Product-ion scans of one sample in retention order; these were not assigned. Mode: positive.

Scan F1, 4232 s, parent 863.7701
564.6013 100
535.5574 78
563.5476 60
604.6510 41
592.7211 40
609.6299 24
846.9302 24
576.6550 22
311.2408 19
603.6747 18

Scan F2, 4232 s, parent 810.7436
537.4926 100
551.6018 65
523.5350 40
565.5763 37
792.6488 12
538.2452 8
630.7531 8
509.4550 7
579.6404 6
793.6925 5

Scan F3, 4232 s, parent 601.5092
601.5109 100
95.0844 17
109.0999 12
263.2335 12
265.2492 11
121.0996 9
135.1151 9
123.1153 8
97.1000 6
149.1305 6

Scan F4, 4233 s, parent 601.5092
319.2644 100
265.2208 65
545.5410 58
263.1557 57
527.5009 54
339.2462 42
245.1636 23
509.4714 22
321.2504 20
583.5756 17

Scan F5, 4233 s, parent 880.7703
184.0705 100
598.4788 10
576.4981 8
597.4767 6
575.4937 6
600.4946 5
624.4943 5
578.5137 5

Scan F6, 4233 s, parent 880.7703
597.5601 100
598.5392 98
599.5444 56
624.5524 55
623.5582 46
600.5404 46
625.5378 26
626.5738 26
183.9971 8
575.5276 7

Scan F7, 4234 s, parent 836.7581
311.2327 100
538.4835 80
578.5141 60
564.4985 59
537.4810 31
184.0706 29
95.0844 27
563.4954 26
293.2228 23
577.5150 20

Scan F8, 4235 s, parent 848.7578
575.4950 100
549.4796 72
577.5103 57
551.4948 37
95.0843 26
109.0997 16
603.5237 16
239.2333 12
123.1152 11
135.1150 11

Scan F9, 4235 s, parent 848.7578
575.5282 100
577.5464 82
549.5580 78
551.5588 53
831.8657 23
603.6278 14
547.5984 7
523.5288 4

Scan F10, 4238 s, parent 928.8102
911.9196 100
629.6589 44
647.5529 24
673.5209 20
628.6150 18
599.5223 18
602.6511 11
645.6432 10
627.7163 10
605.6517 9

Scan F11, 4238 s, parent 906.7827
184.0704 100
623.4913 26
624.4943 25
601.5098 19
602.5131 19
625.5071 12
626.5104 11
603.5253 10
604.5287 9

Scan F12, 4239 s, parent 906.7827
906.7827 100
623.6230 40
624.6071 25
625.5928 18
626.5802 12
601.6104 3
649.5969 3
599.6403 2
650.5912 2
597.6423 2

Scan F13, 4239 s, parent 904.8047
623.5712 100
625.5721 41
601.5682 8
649.6389 8
603.6841 7
887.8605 6
599.6290 6
597.6499 4
605.6125 4

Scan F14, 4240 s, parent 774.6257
184.0495 100
730.6221 7
313.2377 7
492.4527 5
518.5187 5

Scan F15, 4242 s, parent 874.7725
575.5773 100
601.5833 99
577.5594 98
857.8010 96
603.5939 33
839.7878 17
573.5414 14
551.5809 10
549.5714 10
629.6835 5

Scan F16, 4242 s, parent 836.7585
563.4940 100
537.4790 65
577.5092 47
95.0842 25
551.4950 24
549.4788 21
109.0997 20
591.5258 18
123.1152 12
565.5088 11

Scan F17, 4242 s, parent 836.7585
563.5740 100
537.5134 69
577.5457 37
551.4768 30
819.9275 27
591.6096 25
549.5247 22
565.6361 13
523.5444 12

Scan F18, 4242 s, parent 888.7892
590.5136 100
589.5097 52
604.5285 48
95.0843 25
603.5253 18
109.0997 18
135.1148 18
265.2488 17
121.0995 16
97.0998 15

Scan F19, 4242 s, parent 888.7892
590.6212 100
589.5902 51
872.9381 37
604.6886 32
603.5381 16
576.4468 12
618.6545 11
602.6017 10
592.6483 9
872.0912 7

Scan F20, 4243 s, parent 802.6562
184.1233 100
784.7473 55
790.4641 53
746.9548 47
658.7916 38
463.2473 26
538.5840 26
551.4194 22
549.7656 16
415.4283 16

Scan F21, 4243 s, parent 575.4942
95.0843 100
109.0998 57
121.0995 43
135.1149 30
97.0999 27
123.1152 27
93.0687 26
107.0841 22
149.1303 15
137.1306 13

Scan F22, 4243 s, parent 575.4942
313.2538 100
319.3220 96
339.2975 88
265.2591 69
263.2083 59
237.2029 47
501.5431 35
311.3381 29
245.3062 28
239.2645 27

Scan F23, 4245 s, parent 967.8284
948.8823 100
950.8870 43
949.4924 42
686.2129 41
907.7988 27
563.5880 26
950.1366 25
647.8052 22
589.7137 21
711.7137 19

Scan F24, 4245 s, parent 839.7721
313.2477 100
289.2486 83
261.2174 61
565.5015 54
566.5056 49
95.0843 40
527.4739 40
109.0997 38
539.4861 27
579.5170 25

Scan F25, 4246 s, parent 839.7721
527.4560 100
509.4928 63
611.6200 41
499.4585 38
821.8951 37
583.5344 29
313.1603 28
289.2512 28
545.5149 27
597.5803 17

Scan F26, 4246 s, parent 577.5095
577.5107 100
95.0844 82
109.0999 59
97.1000 37
135.1151 33
121.0997 32
123.1153 28
265.2492 26
239.2335 18
111.1155 17

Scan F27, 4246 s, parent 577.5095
265.2055 100
239.1632 54
313.2484 32
321.2474 24
247.1908 22
503.5857 12
135.1031 9
149.0958 7
165.1133 6
237.2494 6

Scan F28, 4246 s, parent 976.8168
631.5562 100
95.0843 61
121.0995 48
109.0997 42
135.1149 34
91.0530 31
131.0838 30
93.0687 29
97.0999 29
107.0841 28

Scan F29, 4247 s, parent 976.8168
631.6068 100
959.9507 56
629.6485 15
649.5493 12
655.6271 11
677.6567 11
675.6889 7
959.1371 5
603.5739 4

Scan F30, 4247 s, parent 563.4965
95.0843 100
109.0997 60
97.0999 45
121.0995 39
135.1149 36
123.1152 26
93.0687 17
111.1153 17
149.1302 15
107.0842 15

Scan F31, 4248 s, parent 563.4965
251.2221 100
265.2166 66
239.1996 42
313.2532 38
233.1840 32
307.3190 29
225.1426 27
489.5060 21
135.0332 16
137.0568 16

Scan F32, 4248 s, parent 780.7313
664.4640 100
762.6566 98
721.5883 92
737.7528 90
615.9159 84
671.6292 82
747.8217 78
484.3747 74
696.4857 67
698.7805 61

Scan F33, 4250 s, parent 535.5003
97.1000 100
111.1154 46
95.0843 36
109.0998 24
121.0994 16
123.1151 14
135.1147 12
125.1306 10
149.1302 7
237.2186 7

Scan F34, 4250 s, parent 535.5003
307.2629 100
289.2341 41
281.2837 36
135.1464 34
225.2274 19
191.1696 18
237.2144 16
169.1028 16
251.2088 16
205.2160 14

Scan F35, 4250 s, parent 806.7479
788.7440 100
682.7380 80
550.7216 59
784.0586 52
505.4676 49
764.6910 42
708.6549 40
523.5034 34
250.1598 31
185.1058 26

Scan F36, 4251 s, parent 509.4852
281.2385 100
269.3038 47
225.2701 44
141.1045 19
263.3155 18
309.2753 15
127.1333 12
109.1314 12
151.1829 11
229.1595 11

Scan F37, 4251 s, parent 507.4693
97.0998 100
507.4693 71
111.1152 55
95.0842 29
109.0996 22
125.1306 13
123.1150 12
183.1712 9
121.0994 7
135.1143 6

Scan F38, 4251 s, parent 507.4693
307.3754 100
289.2697 67
507.4727 24
123.0624 21
135.1803 19
191.2423 18
163.1843 16
149.1760 14
323.3788 14
335.3995 11

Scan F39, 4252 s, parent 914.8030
615.5258 100
617.5413 69
601.5103 63
95.0843 38
109.0997 26
135.1149 20
265.2487 19
629.5405 19
589.5089 19
121.0994 18

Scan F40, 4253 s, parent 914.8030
897.9939 100
659.5411 75
615.6597 75
617.5600 42
629.7204 39
633.7236 31
643.6443 26
584.6984 23
858.8816 21
614.8774 20

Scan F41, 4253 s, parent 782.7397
723.5658 100
509.5023 30
599.6692 27
764.8123 25
523.5248 19
495.5238 14
551.6404 12
184.1171 11
758.0508 11
722.7926 10

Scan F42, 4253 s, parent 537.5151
95.0843 100
109.0997 80
97.0999 69
123.1151 49
282.2746 34
239.2334 34
111.1153 29
137.1305 23
225.2175 17
299.3006 16

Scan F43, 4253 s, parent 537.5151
239.2356 100
225.2793 72
281.3453 52
211.1905 33
169.0778 25
257.2188 16
263.2825 15
226.1566 13
99.1032 11
309.3632 11

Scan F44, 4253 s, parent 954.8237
655.5468 100
95.0843 85
654.5425 75
604.5303 69
605.5297 63
121.0994 58
109.0996 55
135.1147 54
97.0999 35
123.1152 33

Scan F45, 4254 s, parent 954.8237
937.8811 100
655.6312 25
654.6290 22
936.9281 15
604.5936 15
605.6360 13
603.6339 7
919.8712 6
653.6089 6

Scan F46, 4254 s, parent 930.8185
649.5054 100
184.0706 86
95.0842 80
631.5498 68
675.5228 60
627.5231 59
109.0997 47
630.5358 45
599.4932 43
577.5115 41

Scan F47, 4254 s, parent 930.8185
913.9182 100
649.6072 99
675.5883 58
599.6018 52
630.6014 26
631.7503 24
625.5490 23
605.6872 21
651.6696 17
647.6276 16

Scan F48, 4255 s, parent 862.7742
563.4943 100
589.5090 79
577.5099 69
95.0843 33
575.4941 21
109.0997 20
591.5248 19
265.2482 17
121.0992 16
603.5253 15

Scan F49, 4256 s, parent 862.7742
563.5712 100
577.5586 62
589.5475 57
845.8351 24
591.5759 22
575.5261 19
603.6866 15
549.5120 13
565.6255 13
617.5997 6

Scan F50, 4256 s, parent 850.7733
577.6385 100
834.0409 30
591.6151 24
754.8015 16
606.5067 12
593.6704 12
832.5592 10
578.4769 10
792.6797 9
667.3984 9

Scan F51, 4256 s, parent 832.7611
786.3577 100
185.0469 68
619.3623 59
184.0533 57
814.7480 37
773.7280 27
550.3396 24
327.0338 21
792.1902 17
324.1485 17

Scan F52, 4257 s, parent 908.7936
625.6176 100
891.8320 64
626.5718 48
624.6138 35
627.5879 25
889.9866 23
651.6139 21
607.7126 17
849.8621 16
862.6936 15

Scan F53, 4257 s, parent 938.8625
920.9780 100
655.6026 67
656.6561 52
920.0778 41
610.5442 41
591.6602 38
903.9679 37
921.9336 34
628.6665 31
748.0132 29

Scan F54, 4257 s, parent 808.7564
749.5586 100
791.6335 73
628.7416 65
666.8539 34
521.4194 32
413.1857 29
772.9075 29
577.7963 29
591.6439 27
440.6543 23

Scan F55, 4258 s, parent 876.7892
577.5103 100
603.5255 44
265.2487 15
95.0843 13
109.0997 12
97.0999 6
135.1149 6
121.0995 5
123.1151 5
239.2334 5

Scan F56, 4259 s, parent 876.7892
577.5591 100
603.5676 37
859.9261 19

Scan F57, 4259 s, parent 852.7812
579.5165 100
578.5138 86
552.4977 52
553.5009 50
184.0705 27
95.0843 23
577.5101 22
551.4941 17
109.0997 15
239.2334 12

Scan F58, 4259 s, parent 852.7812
579.5732 100
578.6014 80
553.5677 56
552.5798 55
577.5990 21
551.5834 19
835.8281 19
607.5802 6
606.5889 5
524.5425 4

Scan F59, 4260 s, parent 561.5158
561.5203 100
97.0999 97
111.1153 57
95.0843 40
109.0997 30
123.1154 17
125.1307 16
121.0996 14
135.1150 13
137.1305 11

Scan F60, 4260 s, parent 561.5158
307.3128 100
289.3342 44
263.2697 27
135.1667 25
281.2614 23
237.2167 17
319.3595 16
121.1040 14
321.1531 12
149.1922 11

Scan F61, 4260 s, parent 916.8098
899.8577 100
661.5657 91
617.6339 53
898.9468 47
633.7664 45
634.6096 33
898.1173 25
780.7793 25
602.4414 22
766.0211 20

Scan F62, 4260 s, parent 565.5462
95.0843 100
109.0997 62
97.0999 59
282.2749 55
310.3061 50
123.1150 39
111.1152 30
239.2329 25
137.1300 19
281.2909 12

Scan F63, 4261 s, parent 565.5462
239.2316 100
137.0946 25
297.3211 22
123.1195 20
309.2029 19
151.1405 18
314.3254 16
252.2695 15
225.2874 14
207.1792 13

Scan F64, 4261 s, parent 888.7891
589.5096 100
591.5254 42
603.5258 37
95.0843 34
615.5253 32
577.5099 29
109.0998 28
575.4951 24
265.2488 21
121.0995 19

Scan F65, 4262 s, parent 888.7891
577.6927 100
589.5034 98
853.9143 97
603.6254 68
871.9365 59
530.7362 50
591.7093 42
578.4525 36
535.5378 32
859.7466 30

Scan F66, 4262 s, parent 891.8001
561.5787 100
652.7258 98
612.7252 85
610.8534 76
650.6644 75
874.8789 66
611.6386 63
593.6078 60
562.6144 59
563.5698 53

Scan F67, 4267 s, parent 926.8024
605.5408 100
203.1761 49
341.3002 36
95.0842 33
339.2842 32
119.0838 27
133.0992 25
625.5095 25
269.2220 24
121.0994 21

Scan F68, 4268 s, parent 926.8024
605.5874 100
909.8835 59
625.6085 26
627.5999 22
653.5167 11
603.5491 9
287.2780 7
203.1059 5
269.2609 4
599.4783 4

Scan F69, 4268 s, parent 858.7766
184.0705 100
185.0741 18
186.0748 5

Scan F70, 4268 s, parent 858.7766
603.6396 100
529.5432 30
837.8911 15
576.4774 14
746.8091 12
842.0476 9
673.4641 8
601.5526 8
221.8958 6
706.7874 4

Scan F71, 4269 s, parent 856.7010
389.7611 100
184.1114 78
185.1019 76
691.1128 69
255.3195 52
600.6443 52
839.5104 38
804.2042 38
573.4489 33
817.2365 30

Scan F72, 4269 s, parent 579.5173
95.0843 100
109.0998 62
97.0999 41
121.0995 30
96.0876 26
135.1149 26
123.1152 25
110.1031 19
93.0687 14
107.0841 13

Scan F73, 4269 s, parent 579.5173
266.2189 100
265.2476 67
239.1763 56
240.1592 46
267.2834 43
321.3532 29
322.3530 26
248.3105 26
247.2294 20
314.2791 16

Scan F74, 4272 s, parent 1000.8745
926.1216 100
774.0574 49
984.7229 43
981.9980 42
788.8442 38
709.6383 36
651.1569 29
574.6124 27
973.8357 27
982.9685 25

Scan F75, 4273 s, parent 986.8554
128.1051 100
100.1107 40
101.1141 9
184.0711 5
390.0236 4

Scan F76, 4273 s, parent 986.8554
578.6235 100
577.6679 57
926.8585 53
969.0759 52
930.4037 51
968.0684 47
576.6524 40
969.7097 37
730.7784 32
945.0785 32

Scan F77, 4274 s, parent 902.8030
603.5256 100
265.2487 18
95.0843 12
109.0997 8
121.0995 8
135.1149 7
605.5405 6
97.0998 6
575.4946 6
247.2384 6

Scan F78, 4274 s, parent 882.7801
184.0704 100
600.4938 10
578.5126 10
599.4917 6
626.5071 6
604.5283 5
577.5130 4

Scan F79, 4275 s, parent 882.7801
599.5749 100
600.6392 88
625.5870 66
537.5553 65
626.5643 47
865.9225 39
184.0032 12
609.6145 11
578.6403 11
597.5076 10

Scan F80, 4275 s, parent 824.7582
551.4965 100
523.5427 43
575.6922 12
358.2688 12
579.4990 10
555.7258 10
607.6461 7
558.2917 7
519.5158 5
716.3278 5

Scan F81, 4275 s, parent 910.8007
627.6265 100
626.5344 87
628.6337 43
893.8512 37
625.6367 36
629.5875 26
563.6176 17
565.5260 16
892.7107 16
564.5863 14

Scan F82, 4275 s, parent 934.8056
651.5072 100
623.5319 77
652.5983 49
625.5885 46
589.6981 45
653.5948 40
624.6132 32
918.1738 23
654.6212 22
917.2451 20

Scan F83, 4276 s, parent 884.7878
184.0704 100
185.0742 12

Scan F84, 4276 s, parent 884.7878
601.6797 100
603.6204 99
867.7432 62
600.7692 56
602.6277 35
867.0361 34
628.6460 28
882.7561 23
629.8282 18
715.0020 17

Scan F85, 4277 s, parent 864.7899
311.2323 100
293.2224 28
592.5275 17
566.5148 17
537.5148 15
578.5142 14
213.1606 13
283.2389 11
95.0842 11
227.1754 11

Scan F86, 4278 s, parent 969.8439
952.1465 100
952.9910 67
950.9932 45
687.5374 38
686.5957 34
909.9287 30
936.2347 27
684.3499 26
907.9370 26
923.2207 24

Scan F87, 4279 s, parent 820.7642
802.3035 100
785.7137 87
803.5245 73
638.4050 66
635.7875 63
790.4417 61
760.1254 56
788.9139 55
180.7846 49
576.8555 44

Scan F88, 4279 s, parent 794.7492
495.6588 100
184.0616 90
776.7385 64
523.5320 59
735.6440 47
549.5208 46
736.6138 35
783.9940 33
648.7004 28
777.8617 26

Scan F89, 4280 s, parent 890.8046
592.5283 100
311.2322 66
591.5244 56
604.5292 45
95.0842 24
265.2486 20
109.0997 19
578.5142 18
603.5269 17
618.5452 16

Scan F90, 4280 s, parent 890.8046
563.5466 100
609.6108 34
311.1898 30
649.5756 22
635.6261 9
564.7524 7
873.8320 6
293.2826 6

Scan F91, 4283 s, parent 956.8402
657.5639 100
95.0844 79
656.5585 67
109.0996 50
121.0995 44
659.5813 41
631.5504 37
135.1147 36
123.1152 34
97.0998 30

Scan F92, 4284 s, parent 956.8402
939.8669 100
657.6311 29
656.7175 19
629.6532 12
921.7993 11
603.5964 11
628.5867 10
659.6251 8
631.5890 8
658.7020 8

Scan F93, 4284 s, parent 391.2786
185.9303 100
299.1147 71
257.0117 53
243.2353 48
290.1013 41
373.2424 40
211.2085 31
347.2963 23
201.1727 16

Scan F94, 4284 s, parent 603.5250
603.5259 100
95.0844 52
109.0998 35
121.0996 31
135.1150 31
265.2490 28
97.1000 25
123.1152 18
149.1304 16
247.2386 13

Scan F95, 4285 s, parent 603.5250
265.2200 100
339.2664 61
313.2599 30
247.1953 23
321.2860 23
319.3391 22
529.5148 20
263.2983 15
341.2861 15
347.3062 13

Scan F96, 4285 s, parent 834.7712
184.0704 100
185.0740 29
186.0749 26
563.4807 8
535.4654 7
213.8856 5
331.1973 5
641.7956 5
400.9840 5
596.4083 5

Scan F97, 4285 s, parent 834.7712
429.1213 100
579.7297 91
684.9828 83
811.7388 76
812.9727 71
591.6185 60
668.2670 55
574.5169 54
611.7916 48
817.0708 47

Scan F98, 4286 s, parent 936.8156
919.8207 100
589.6768 24
653.5250 21
590.6543 20
651.6213 14
591.5458 13
652.5538 10
637.6403 10
655.5484 7
654.6208 5

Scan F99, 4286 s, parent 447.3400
289.0439 100
141.1234 85
431.1823 27
99.1029 19
375.0526 19
190.9958 15
307.2380 14
337.2565 14
393.2648 12
253.2557 9

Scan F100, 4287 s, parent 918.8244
619.5466 100
618.5436 75
605.5319 45
604.5272 42
95.0842 29
109.0997 24
617.5407 21
97.1002 20
135.1151 18
121.0997 16

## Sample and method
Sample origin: Homo sapiens
Acquired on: LTQ Orbitrap Velos
Preparation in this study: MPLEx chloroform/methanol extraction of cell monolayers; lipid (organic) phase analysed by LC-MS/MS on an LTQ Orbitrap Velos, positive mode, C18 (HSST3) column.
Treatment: mock infection
Extract: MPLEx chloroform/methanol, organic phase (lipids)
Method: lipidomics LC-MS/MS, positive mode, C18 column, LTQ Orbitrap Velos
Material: cultured lung cells, lipid extract
Strain: Calu-3
Time: 12 h
Project: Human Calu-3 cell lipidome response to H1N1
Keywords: omics, lipidomics, H7N9
MassIVE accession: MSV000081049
